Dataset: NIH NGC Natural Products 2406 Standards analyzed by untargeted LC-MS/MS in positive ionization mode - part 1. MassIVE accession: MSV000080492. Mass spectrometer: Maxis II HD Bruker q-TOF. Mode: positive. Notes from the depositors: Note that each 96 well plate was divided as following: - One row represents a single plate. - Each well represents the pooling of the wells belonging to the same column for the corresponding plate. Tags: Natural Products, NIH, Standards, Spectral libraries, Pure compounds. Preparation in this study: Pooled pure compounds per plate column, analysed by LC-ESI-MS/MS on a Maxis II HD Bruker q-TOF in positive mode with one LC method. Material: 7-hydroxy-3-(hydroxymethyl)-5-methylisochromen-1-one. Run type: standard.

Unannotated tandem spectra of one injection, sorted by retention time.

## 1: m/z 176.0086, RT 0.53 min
mass, Relative intensity
74.9788, 0.043
76.9977, 0.040
77.9904, 0.070
78.9837, 0.057
86.0036, 0.454
86.0422, 0.059
86.9907, 0.181
87.9954, 0.080
95.0087, 1.000
95.0289, 0.062
95.1242, 0.053
102.9490, 0.042
104.0126, 0.278
109.0300, 0.064
116.0049, 0.274
125.0094, 0.124
137.0021, 0.052
146.0062, 0.092

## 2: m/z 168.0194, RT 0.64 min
mass, Relative intensity
99.0121, 0.148
100.0008, 0.201
101.0023, 0.235
101.9971, 1.000
102.9693, 0.062
102.9963, 0.063
104.0079, 0.088
104.9543, 0.076
108.0184, 0.498
109.0037, 0.123
110.0112, 0.100
111.9983, 0.086
118.0134, 0.074
129.0002, 0.177
131.0023, 0.087
138.0182, 0.311
139.0197, 0.101
152.0012, 0.069

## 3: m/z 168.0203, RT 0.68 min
mass, Relative intensity
80.0046, 0.087
84.9534, 0.070
98.9229, 0.050
100.0006, 0.305
100.9871, 0.124
101.0065, 0.279
101.9978, 1.000
108.0168, 0.717
109.0061, 0.189
111.0048, 0.206
115.0117, 0.089
117.0070, 0.089
117.0224, 0.121
122.9760, 0.103
138.0199, 0.126
138.9984, 0.350
140.9839, 0.078
150.0874, 0.065

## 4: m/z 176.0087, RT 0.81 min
mass, Relative intensity
76.9970, 0.111
77.9850, 0.041
78.0147, 0.042
86.0041, 0.518
86.9977, 0.079
95.0089, 1.000
95.9978, 0.132
97.0047, 0.107
100.9836, 0.062
103.9986, 0.048
104.0163, 0.363
107.0009, 0.188
109.0222, 0.043
115.9886, 0.042
116.0054, 0.285
129.0083, 0.058
137.0055, 0.046
146.0079, 0.083

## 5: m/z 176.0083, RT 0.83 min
mass, Relative intensity
76.9964, 0.076
77.9904, 0.041
79.0128, 0.036
86.0032, 0.354
86.9889, 0.036
95.0097, 1.000
95.9962, 0.080
104.0136, 0.282
108.0097, 0.038
109.9859, 0.029
113.0196, 0.048
116.0053, 0.292
125.0142, 0.080
136.9531, 0.035
146.0073, 0.090

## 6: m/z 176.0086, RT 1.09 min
mass, Relative intensity
72.9905, 0.053
76.9969, 0.114
86.0024, 0.386
86.9945, 0.119
87.9300, 0.032
95.0096, 1.000
95.9980, 0.097
96.9921, 0.052
104.0135, 0.176
106.9997, 0.033
109.9641, 0.051
109.9883, 0.093
116.9921, 0.036
125.0163, 0.040
146.0083, 0.149
155.9419, 0.027

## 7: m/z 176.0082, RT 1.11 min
mass, Relative intensity
76.9987, 0.120
77.9886, 0.103
85.9292, 0.046
86.0027, 0.429
86.9896, 0.086
95.0089, 1.000
96.0064, 0.050
104.0146, 0.296
106.9998, 0.057
108.9955, 0.068
109.0253, 0.054
116.0056, 0.264
117.9996, 0.035
120.0028, 0.038
136.9626, 0.033
146.0060, 0.090

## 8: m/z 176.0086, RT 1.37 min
mass, Relative intensity
78.9852, 0.089
85.9689, 0.089
86.0050, 0.285
86.9996, 0.192
94.9839, 0.074
95.0091, 1.000
96.0061, 0.065
97.9941, 0.043
104.0099, 0.250
105.0038, 0.066
107.0080, 0.120
107.0683, 0.103
116.0070, 0.588
116.9927, 0.101
117.9966, 0.073
120.9609, 0.047
137.0036, 0.109
146.0074, 0.144

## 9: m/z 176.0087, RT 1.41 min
mass, Relative intensity
76.9974, 0.208
86.0027, 0.454
86.9907, 0.057
87.9989, 0.085
95.0088, 1.000
95.0335, 0.041
95.8843, 0.052
96.0058, 0.090
100.0930, 0.033
104.0126, 0.302
106.9987, 0.029
108.0124, 0.053
116.0050, 0.424
117.9945, 0.043
118.9474, 0.056
119.8977, 0.026
125.0104, 0.100

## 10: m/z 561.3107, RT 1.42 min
mass, Relative intensity
83.0851, 1.000
85.0282, 0.183
101.0954, 0.614
119.1047, 0.249
163.0588, 0.058
200.9335, 0.064
281.1700, 0.062
290.9688, 0.044
300.1325, 0.043
325.1613, 0.040
397.6529, 0.048
457.0278, 0.031

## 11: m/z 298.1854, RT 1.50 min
mass, Relative intensity
73.0279, 0.056
83.0856, 1.000
85.0301, 0.325
98.9700, 0.031
101.0902, 0.139
110.0223, 0.058
149.1015, 0.052
151.0500, 0.081
161.0076, 0.090
161.9407, 0.083
203.1688, 0.096

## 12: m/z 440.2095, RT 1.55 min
mass, Relative intensity
116.9870, 0.231
121.1024, 0.112
128.0224, 0.131
135.9847, 0.103
140.0240, 0.092
158.9954, 0.431
160.0580, 0.193
176.0378, 0.085
177.0079, 0.142
180.0870, 0.147
217.0779, 0.181
220.0793, 0.292
241.0505, 0.211
289.0858, 0.117
300.1345, 1.000
303.1367, 0.127
337.1198, 0.130
376.0962, 0.124

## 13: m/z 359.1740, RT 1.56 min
mass, Relative intensity
71.0128, 0.049
79.0090, 0.103
79.0213, 0.352
80.0228, 0.041
81.0333, 0.095
83.0855, 1.000
84.0891, 0.087
85.0266, 0.062
101.0938, 0.102
119.1045, 0.043
134.0962, 0.041
152.9886, 0.029
167.1139, 0.063
174.0504, 0.036
239.0666, 0.041

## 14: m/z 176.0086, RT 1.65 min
mass, Relative intensity
72.9888, 0.081
77.0008, 0.100
77.9837, 0.032
86.0041, 0.208
86.0483, 0.057
86.1016, 0.028
86.9896, 0.030
87.0058, 0.038
95.0091, 1.000
96.0096, 0.131
97.0031, 0.030
98.9861, 0.052
104.0143, 0.243
108.9925, 0.047
116.0060, 0.089
125.0071, 0.043
137.0038, 0.025
159.0397, 0.088

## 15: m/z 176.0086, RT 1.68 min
mass, Relative intensity
77.9870, 0.028
79.0217, 0.043
85.9794, 0.028
86.0032, 0.448
86.9944, 0.071
87.9974, 0.045
89.9855, 0.033
95.0091, 1.000
95.9993, 0.037
104.0133, 0.243
107.9910, 0.066
108.9964, 0.072
109.9861, 0.081
116.0055, 0.111
116.9934, 0.033
124.9960, 0.044
125.0126, 0.072
146.0068, 0.099

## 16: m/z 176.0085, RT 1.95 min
mass, Relative intensity
76.9985, 0.235
81.9971, 0.034
86.0040, 0.377
86.9990, 0.072
95.0099, 1.000
95.9999, 0.094
104.0145, 0.246
105.0090, 0.035
106.9813, 0.038
106.9992, 0.141
107.9905, 0.035
109.9922, 0.058
116.0066, 0.153
120.0032, 0.047
125.0126, 0.117
127.0052, 0.025
138.9709, 0.023
146.0058, 0.027

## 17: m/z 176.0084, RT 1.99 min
mass, Relative intensity
72.9892, 0.052
76.9976, 0.119
77.9879, 0.096
79.0185, 0.031
86.0040, 0.215
86.9921, 0.051
87.9274, 0.043
95.0094, 1.000
95.9972, 0.105
97.9915, 0.035
104.0112, 0.299
106.9992, 0.044
116.0040, 0.255
116.1392, 0.048
117.9990, 0.048
125.0081, 0.086
126.0065, 0.048
146.0079, 0.105

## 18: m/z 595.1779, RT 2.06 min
mass, Relative intensity
84.0452, 0.016
86.0585, 0.017
130.0502, 0.062
215.0105, 0.180
216.0162, 0.016
217.0051, 0.025
255.0418, 0.087
257.0366, 0.014
261.0845, 0.024
299.1041, 0.021
327.0958, 0.040
373.1028, 0.026
432.0818, 0.040
449.1097, 0.032
466.1404, 0.017
550.1595, 0.016
578.1546, 0.092
595.1815, 1.000

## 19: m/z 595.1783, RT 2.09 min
mass, Relative intensity
84.0446, 0.023
130.0492, 0.091
215.0100, 0.254
216.0131, 0.019
217.0071, 0.035
255.0417, 0.078
261.0879, 0.018
299.1019, 0.049
301.1201, 0.016
320.0670, 0.020
327.0973, 0.063
345.1034, 0.018
373.1035, 0.038
432.0854, 0.028
449.1133, 0.033
578.1533, 0.101
579.1599, 0.029
595.1804, 1.000

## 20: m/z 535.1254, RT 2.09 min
mass, Relative intensity
103.0388, 0.153
133.0867, 0.086
161.0588, 0.401
162.0638, 0.061
177.1118, 0.085
207.0631, 0.159
208.0664, 0.043
221.0789, 0.078
244.0496, 0.635
253.0590, 0.187
269.0330, 0.049
281.0345, 0.062
299.0418, 0.156
329.0702, 0.051
338.0738, 1.000
339.0734, 0.073
517.2859, 0.072
518.2872, 0.047

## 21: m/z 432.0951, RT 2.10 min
mass, Relative intensity
82.0657, 0.126
85.0293, 0.696
87.0444, 0.176
102.0612, 0.152
108.0799, 0.198
162.0540, 0.139
175.0769, 0.126
181.0489, 0.267
207.0660, 0.308
219.0658, 0.142
221.0816, 1.000
233.0879, 0.198
236.0925, 0.305
261.0881, 0.233
271.0804, 0.274
279.1073, 0.165
314.1117, 0.117
329.0943, 0.151

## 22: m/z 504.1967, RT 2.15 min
mass, Relative intensity
84.0436, 0.021
86.0586, 0.021
130.0492, 0.030
175.0865, 0.027
181.0470, 0.074
181.0872, 0.025
221.0458, 0.045
221.0819, 0.335
222.0820, 0.049
259.1017, 0.020
287.1026, 0.154
288.1058, 0.025
308.1132, 0.034
312.1240, 0.026
358.1280, 0.038
487.1718, 0.148
488.1755, 0.028
504.1989, 1.000

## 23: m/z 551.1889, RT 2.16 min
mass, Relative intensity
86.0591, 0.083
108.0785, 0.012
130.0491, 0.038
215.0107, 0.118
217.0060, 0.018
255.0418, 0.041
255.1156, 0.014
256.0453, 0.010
257.0430, 0.013
320.0692, 0.010
329.1150, 0.018
422.1510, 0.019
432.0926, 0.015
449.1151, 0.019
506.1679, 0.027
534.1646, 0.057
535.1655, 0.027
551.1921, 1.000

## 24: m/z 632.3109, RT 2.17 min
mass, Relative intensity
87.0330, 0.072
103.0399, 1.000
111.0400, 0.109
119.0690, 0.084
147.0684, 0.131
163.0952, 0.078
297.1506, 0.083
319.1407, 0.179
361.1874, 0.093
363.1647, 0.080
407.1900, 0.171
496.7798, 0.074
511.2797, 0.099
539.2710, 0.102
557.2841, 0.073
569.2842, 0.145
615.2881, 0.214
632.3090, 0.422

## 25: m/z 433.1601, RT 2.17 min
mass, Relative intensity
84.0382, 0.057
93.9975, 0.041
124.0416, 0.048
131.0328, 0.052
135.1376, 0.041
181.0521, 0.060
195.0612, 0.066
206.0629, 0.061
211.1025, 0.039
221.0454, 0.077
221.0822, 0.281
233.0888, 0.061
236.0850, 0.039
262.1101, 0.038
279.1044, 0.053
288.1218, 0.042
298.0381, 0.037
433.1600, 1.000

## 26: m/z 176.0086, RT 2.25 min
mass, Relative intensity
76.9944, 0.077
77.0793, 0.024
77.9876, 0.125
86.0035, 0.381
86.9967, 0.064
95.0094, 1.000
96.0013, 0.110
97.0028, 0.033
104.0124, 0.231
107.0009, 0.079
109.9876, 0.036
116.0051, 0.305
116.9967, 0.104
119.0021, 0.041
125.0110, 0.075
137.0005, 0.027
146.0081, 0.056

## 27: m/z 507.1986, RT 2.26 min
mass, Relative intensity
86.0597, 0.166
87.0640, 0.014
109.0772, 0.013
215.0100, 0.097
227.0478, 0.029
236.1385, 0.026
255.0437, 0.061
285.1195, 0.031
305.0452, 0.024
320.0680, 0.032
337.1010, 0.034
373.0729, 0.023
422.1465, 0.080
423.1562, 0.018
424.1440, 0.024
490.1796, 0.029
491.1766, 0.023
507.2022, 1.000

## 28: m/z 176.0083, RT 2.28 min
mass, Relative intensity
76.9970, 0.089
77.9882, 0.111
78.0163, 0.036
86.0031, 0.280
86.9953, 0.174
91.8642, 0.046
95.0094, 1.000
95.9982, 0.164
99.0050, 0.036
99.9208, 0.037
100.9991, 0.032
104.0128, 0.405
105.0136, 0.038
107.0015, 0.094
116.0058, 0.400
126.0132, 0.091
137.0004, 0.040
158.0083, 0.045

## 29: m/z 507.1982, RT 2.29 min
mass, Relative intensity
86.0599, 0.102
151.0882, 0.093
182.0533, 0.037
193.1437, 0.042
198.0010, 0.038
205.1902, 0.037
215.0085, 0.121
227.0464, 0.194
236.1364, 0.163
255.0429, 0.053
296.1032, 0.039
302.1462, 0.064
321.0732, 0.044
347.9915, 0.037
356.2130, 0.044
443.0549, 0.036
490.1813, 0.077
507.2053, 1.000

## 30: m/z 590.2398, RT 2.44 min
mass, Relative intensity
119.0496, 0.043
147.0445, 0.583
184.0086, 0.048
218.1180, 0.212
220.0258, 0.065
238.0358, 0.045
274.0750, 0.035
292.0824, 0.139
327.1373, 0.047
400.0992, 0.035
400.1559, 1.000
400.6600, 0.443
401.1555, 0.037
401.6619, 0.037
419.0977, 0.037
419.1287, 0.111
420.1285, 0.035
437.1386, 0.210

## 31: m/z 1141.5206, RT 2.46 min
mass, Relative intensity
89.1068, 0.024
119.0476, 0.022
147.0435, 1.000
148.0468, 0.090
218.1169, 0.090
235.1445, 0.856
236.1476, 0.116
261.1249, 0.043
381.1825, 0.803
382.1845, 0.173

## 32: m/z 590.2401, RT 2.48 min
mass, Relative intensity
119.0460, 0.059
147.0428, 0.569
148.0489, 0.036
202.0167, 0.040
218.1149, 0.083
220.0266, 0.101
238.0366, 0.043
291.1103, 0.039
292.0853, 0.126
400.1577, 1.000
400.6577, 0.309
401.1617, 0.047
419.1269, 0.098
420.1264, 0.052
437.1381, 0.122
438.1474, 0.068
455.1510, 0.060
456.1603, 0.041

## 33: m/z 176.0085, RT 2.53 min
mass, Relative intensity
69.9874, 0.036
76.9963, 0.076
77.9872, 0.030
78.9797, 0.055
85.9820, 0.036
86.0017, 0.171
86.9917, 0.056
88.9966, 0.030
95.0086, 1.000
95.9989, 0.127
99.9250, 0.030
104.0133, 0.457
107.0016, 0.109
109.9883, 0.037
116.0040, 0.202
125.0104, 0.103
139.0021, 0.036
146.0052, 0.047

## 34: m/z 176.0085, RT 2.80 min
mass, Relative intensity
72.9903, 0.043
86.0028, 0.347
86.9916, 0.119
95.0087, 1.000
96.0025, 0.068
96.9995, 0.061
104.0141, 0.284
105.0116, 0.047
107.0119, 0.051
116.0051, 0.266
116.9939, 0.043
117.9954, 0.033
122.0312, 0.059
125.0085, 0.105
126.0064, 0.040
129.0057, 0.036
136.9920, 0.036
146.0055, 0.116

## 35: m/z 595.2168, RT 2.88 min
mass, Relative intensity
83.0469, 0.114
131.0508, 0.028
160.0519, 0.050
187.0399, 0.034
191.0301, 0.063
192.0337, 0.036
204.0410, 0.034
205.0506, 0.114
206.0526, 0.065
219.0644, 0.519
220.0699, 0.084
259.0930, 0.112
260.0984, 0.029
301.1054, 0.030
359.1336, 0.027
377.1591, 1.000
378.1612, 0.188
432.3750, 0.030

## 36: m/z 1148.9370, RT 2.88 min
mass, Relative intensity
189.0536, 0.093
219.0637, 1.000
220.0661, 0.106
241.0535, 0.055
273.0624, 0.056
297.0542, 0.057
299.0857, 0.103
314.1372, 0.054
333.0674, 0.086
347.1128, 0.056
375.3760, 0.075
377.1569, 0.251
395.0751, 0.056
399.1489, 0.113
433.1125, 0.263
515.1548, 0.112
516.1620, 0.080
517.1780, 0.144

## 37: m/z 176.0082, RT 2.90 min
mass, Relative intensity
76.9991, 0.056
80.0129, 0.055
86.0029, 0.446
86.0961, 0.073
86.9947, 0.178
87.9266, 0.034
87.9891, 0.050
95.0073, 1.000
96.0015, 0.163
101.0816, 0.079
104.0140, 0.358
105.0112, 0.051
116.0059, 0.505
125.0078, 0.082

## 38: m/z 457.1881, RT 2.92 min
mass, Relative intensity
160.0503, 0.093
175.0367, 0.020
191.0328, 0.221
192.0355, 0.042
205.0495, 0.077
206.0560, 0.115
219.0632, 0.052
259.0963, 0.020
277.1073, 0.021
379.1744, 1.000
380.1765, 0.154

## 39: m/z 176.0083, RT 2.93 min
mass, Relative intensity
76.9989, 0.182
78.0125, 0.034
85.9506, 0.056
86.0038, 0.633
86.0963, 0.046
86.9943, 0.274
91.0526, 0.048
95.0087, 1.000
95.0513, 0.036
95.0995, 0.051
96.0038, 0.135
104.0140, 0.369
107.0005, 0.055
109.0235, 0.046
116.0052, 0.492
125.0018, 0.081
129.0080, 0.043

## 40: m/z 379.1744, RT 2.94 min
mass, Relative intensity
119.0477, 0.050
147.0445, 0.143
160.0538, 0.388
174.0317, 0.045
175.0397, 0.079
176.0434, 0.067
177.0528, 0.040
189.0546, 0.071
191.0331, 0.835
192.0443, 0.105
206.0577, 0.232
207.0240, 0.048
207.0618, 0.070
231.1026, 0.055
259.0915, 0.109
263.0893, 0.049
295.1468, 0.056
379.1700, 1.000

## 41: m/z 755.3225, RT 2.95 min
mass, Relative intensity
147.0387, 0.150
180.1058, 0.141
193.0475, 0.157
206.0334, 0.131
219.0790, 0.218
259.0926, 0.269
278.1095, 0.157
297.1113, 0.191
361.2356, 0.156
377.1441, 0.185
378.1594, 0.189
379.1762, 1.000
380.1950, 0.143
390.2025, 0.183
412.1451, 0.136
422.1883, 0.131
510.1491, 0.182
557.1722, 0.167

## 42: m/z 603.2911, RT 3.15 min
mass, Relative intensity
96.9043, 0.037
107.0497, 0.034
119.0884, 0.039
129.0658, 0.032
145.0984, 0.121
147.1145, 0.033
159.0791, 0.025
170.9557, 0.036
209.1424, 0.029
213.1211, 0.037
231.1362, 0.025
253.1196, 0.104
305.0720, 0.026
313.0967, 0.068
313.1405, 1.000
314.1485, 0.119
455.1667, 0.035
527.4901, 0.027

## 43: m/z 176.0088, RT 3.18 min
mass, Relative intensity
70.9860, 0.043
71.0456, 0.036
74.9843, 0.031
76.9975, 0.102
79.0274, 0.026
86.0035, 0.370
86.9949, 0.115
90.0005, 0.041
95.0083, 1.000
95.9975, 0.105
97.9981, 0.038
104.0137, 0.384
107.0002, 0.115
109.9805, 0.034
116.0056, 0.338
118.9518, 0.035
141.1106, 0.042
146.0059, 0.154

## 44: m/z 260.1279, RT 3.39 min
mass, Relative intensity
82.0746, 0.059
95.0123, 0.081
106.0658, 0.095
120.0361, 0.045
122.0385, 0.083
149.0444, 0.240
162.0589, 0.058
176.0272, 0.038
177.0385, 0.106
191.9021, 0.051
192.0634, 1.000
193.0691, 0.058

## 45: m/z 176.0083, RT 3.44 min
mass, Relative intensity
76.9970, 0.082
77.9884, 0.029
79.0223, 0.052
81.9951, 0.042
82.9758, 0.040
86.0020, 0.601
86.9931, 0.136
95.0089, 1.000
96.0048, 0.104
104.0142, 0.267
105.0111, 0.031
108.9983, 0.048
109.9918, 0.033
116.0062, 0.282
117.1441, 0.055
122.0970, 0.034
125.0155, 0.103
146.0083, 0.031

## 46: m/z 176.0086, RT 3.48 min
mass, Relative intensity
76.9975, 0.265
77.9856, 0.074
86.0026, 0.666
86.9936, 0.129
95.0090, 1.000
95.0530, 0.062
104.0138, 0.470
105.0126, 0.049
107.0021, 0.228
109.0221, 0.050
111.0546, 0.062
116.0055, 0.315
117.9992, 0.051
125.0098, 0.140
126.0127, 0.070
137.0033, 0.117
138.0085, 0.073
146.0058, 0.198

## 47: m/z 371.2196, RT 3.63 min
mass, Relative intensity
91.0540, 0.051
137.0224, 0.035
165.0170, 1.000
165.0903, 0.055
166.0160, 0.038
166.9897, 0.048
183.0270, 0.119
191.0322, 0.034
267.1014, 0.044
268.2683, 0.040
290.0695, 0.070
298.0504, 0.040
310.0732, 0.076
315.0895, 0.122
316.0455, 0.041
325.0984, 0.050
353.1715, 0.037
371.2191, 0.503

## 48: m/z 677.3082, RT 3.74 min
mass, Relative intensity
91.0547, 0.020
211.0741, 0.020
215.0707, 0.023
215.1041, 0.020
237.0884, 0.024
243.1003, 0.076
253.0839, 0.022
267.1022, 0.305
279.1040, 0.023
285.1124, 0.048
321.1489, 1.000
322.1506, 0.173
323.1624, 0.071
339.1589, 0.112
340.1671, 0.020

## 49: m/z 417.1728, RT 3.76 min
mass, Relative intensity
91.0534, 0.087
155.0810, 0.027
175.0790, 0.026
189.0592, 0.023
211.0675, 0.024
215.0692, 0.090
237.0892, 0.029
243.1033, 0.105
251.1065, 0.026
253.0857, 0.023
267.1028, 0.174
279.1049, 0.026
291.1000, 0.033
293.1552, 0.030
321.1487, 1.000
322.1544, 0.100
323.1692, 0.027
339.1599, 0.043

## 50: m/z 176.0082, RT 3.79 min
mass, Relative intensity
77.0011, 0.079
78.9894, 0.052
85.1095, 0.055
86.0032, 0.255
86.9933, 0.308
87.9339, 0.071
95.0089, 1.000
95.9993, 0.079
102.9533, 0.045
104.0132, 0.156
107.0722, 0.056
110.9883, 0.045
116.0046, 0.273
125.0127, 0.130
146.0116, 0.045

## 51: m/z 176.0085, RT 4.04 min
mass, Relative intensity
69.9978, 0.311
76.9978, 0.644
77.9809, 0.159
78.9923, 0.218
85.9993, 0.638
86.0315, 0.195
86.9911, 0.396
95.0070, 1.000
95.0545, 0.161
95.9932, 0.435
104.0146, 0.271
106.9979, 0.354
116.0075, 0.354
121.1330, 0.214
125.0126, 0.237
138.9687, 0.326
146.0069, 0.235
154.9734, 0.315

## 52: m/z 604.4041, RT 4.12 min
mass, Relative intensity
89.0604, 0.118
93.0672, 0.132
103.0393, 1.000
104.0404, 0.168
121.0623, 0.281
131.0840, 0.122
133.0840, 0.152
147.0636, 0.304
163.0931, 0.145
175.0964, 0.188
177.1144, 0.098
191.0927, 0.388
209.1196, 0.155
247.2039, 0.203
265.1403, 0.102
291.2304, 0.401
329.1962, 0.100
587.3765, 0.412

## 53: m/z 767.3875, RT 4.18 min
mass, Relative intensity
151.0741, 0.117
181.0848, 0.337
192.0653, 1.000
193.0678, 0.050
440.2042, 0.062
508.2675, 0.024

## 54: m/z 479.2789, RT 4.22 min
mass, Relative intensity
93.0687, 0.075
105.0445, 0.034
121.0646, 0.177
123.0811, 0.042
136.0516, 0.045
149.0633, 0.126
151.0760, 0.086
165.0907, 0.042
179.0699, 1.000
179.1060, 0.112
180.0747, 0.093
203.1046, 0.026
217.1222, 0.053
231.1365, 0.032
283.1381, 0.023
379.1933, 0.025
411.2128, 0.036
412.2184, 0.022

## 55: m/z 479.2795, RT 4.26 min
mass, Relative intensity
121.0661, 0.131
121.1028, 0.052
123.0787, 0.057
149.0583, 0.052
149.0994, 0.067
151.0731, 0.104
179.0712, 1.000
179.1052, 0.090
193.0860, 0.054
193.1230, 0.062
217.1234, 0.073
231.1391, 0.078
274.0907, 0.064
279.1568, 0.061
280.1076, 0.067
284.0934, 0.072
404.1913, 0.053
419.2569, 0.054

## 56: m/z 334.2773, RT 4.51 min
mass, Relative intensity
71.0493, 0.068
79.0203, 0.322
133.9599, 0.027
202.0960, 0.054
237.0045, 0.035
256.1707, 0.039
256.2335, 0.029
256.2647, 1.000
257.2660, 0.121
315.9568, 0.027
317.7158, 0.020

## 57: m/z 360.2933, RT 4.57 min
mass, Relative intensity
79.0207, 1.000
96.0905, 0.032
97.0661, 0.081
111.0781, 0.056
125.0948, 0.055
149.1323, 0.075
153.1306, 0.054
154.1300, 0.035
156.1395, 0.061
163.1252, 0.036
184.2124, 0.043
212.1999, 0.068
240.2650, 0.049
247.2435, 0.230
265.2550, 0.113
282.2190, 0.036
282.2814, 0.797
283.2838, 0.069

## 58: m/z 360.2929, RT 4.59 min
mass, Relative intensity
69.9586, 0.042
79.0199, 1.000
81.0691, 0.077
95.9552, 0.076
100.0758, 0.201
111.1210, 0.066
119.0577, 0.038
135.1214, 0.117
137.1326, 0.055
152.9579, 0.103
155.9354, 0.059
165.1605, 0.125
198.2193, 0.071
209.1920, 0.035
236.0893, 0.083
247.2389, 0.067
282.2788, 0.718
283.2744, 0.099

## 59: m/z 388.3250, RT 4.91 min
mass, Relative intensity
79.0210, 1.000
83.0834, 0.108
95.0869, 0.102
114.0922, 0.165
121.0983, 0.137
128.1049, 0.082
135.1223, 0.095
167.1444, 0.103
177.1652, 0.160
226.2152, 0.127
232.8882, 0.089
233.0956, 0.193
252.2534, 0.079
254.2523, 0.142
288.8499, 0.075
293.2916, 0.289
310.3125, 0.422
311.3165, 0.109

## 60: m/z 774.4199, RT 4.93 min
mass, Relative intensity
107.0877, 0.028
123.0792, 0.032
135.0810, 0.033
138.0654, 0.028
151.0760, 0.099
153.0918, 0.046
165.0921, 0.025
179.0728, 0.055
180.1033, 0.066
181.0864, 0.707
182.0878, 0.040
192.0656, 1.000
193.0491, 0.379
194.0488, 0.045
372.1423, 0.037
440.2060, 0.321
441.2046, 0.085
508.2657, 0.034

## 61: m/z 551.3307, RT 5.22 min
mass, Relative intensity
147.1142, 0.076
174.0364, 0.041
186.0918, 0.037
249.0658, 0.438
250.0337, 0.044
291.0669, 0.049
305.1284, 0.829
306.1259, 0.063
361.1939, 1.000
362.1885, 0.162
363.2026, 0.053
381.3287, 0.080
417.2588, 0.595
418.2595, 0.051
451.3447, 0.039
473.1737, 0.042
473.3179, 0.471
474.3210, 0.108

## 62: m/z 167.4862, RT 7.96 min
mass, Relative intensity
69.9996, 0.087
72.9597, 0.082
79.0040, 0.080
90.0062, 0.117
92.9908, 0.088
99.9992, 0.355
100.9909, 0.114
101.9983, 1.000
102.9676, 0.146
108.0171, 0.517
109.0062, 0.372
110.0048, 0.095
111.0021, 0.187
112.9675, 0.093
119.0169, 0.084
138.9884, 0.227
157.9576, 0.107
159.9447, 0.084

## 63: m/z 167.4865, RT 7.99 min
mass, Relative intensity
79.0053, 0.108
91.9847, 0.107
92.9931, 0.159
100.0008, 1.000
100.9858, 0.096
101.8762, 0.113
101.9969, 0.775
102.9930, 0.103
108.0156, 0.359
109.0064, 0.161
110.0145, 0.116
120.9824, 0.264
126.0681, 0.088
135.9550, 0.106
138.0185, 0.100
139.9252, 0.080
139.9984, 0.090
153.9603, 0.083

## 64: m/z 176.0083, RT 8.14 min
mass, Relative intensity
76.9970, 0.135
77.9861, 0.044
86.0030, 0.364
86.9936, 0.227
88.9930, 0.052
95.0079, 1.000
95.0433, 0.052
95.1271, 0.052
95.9994, 0.129
97.9953, 0.064
104.0163, 0.242
105.0128, 0.047
109.9885, 0.074
116.0049, 0.500
118.0048, 0.048
125.0105, 0.227
137.0015, 0.075
146.0048, 0.048

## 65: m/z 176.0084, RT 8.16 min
mass, Relative intensity
76.9954, 0.076
86.0022, 0.307
86.0906, 0.041
86.9926, 0.182
95.0077, 1.000
95.9976, 0.108
104.0126, 0.411
106.9995, 0.045
109.0220, 0.028
116.0044, 0.306
117.0067, 0.037
125.0120, 0.122

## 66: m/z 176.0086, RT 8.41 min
mass, Relative intensity
69.9880, 0.042
76.9950, 0.085
81.9951, 0.051
86.0018, 0.560
86.9965, 0.133
94.9120, 0.041
95.0090, 1.000
99.0075, 0.090
103.9935, 0.040
104.0138, 0.614
106.9989, 0.095
107.9873, 0.049
116.0050, 0.051
116.9952, 0.042
124.9954, 0.042
126.0088, 0.049
136.9996, 0.047
146.0063, 0.105
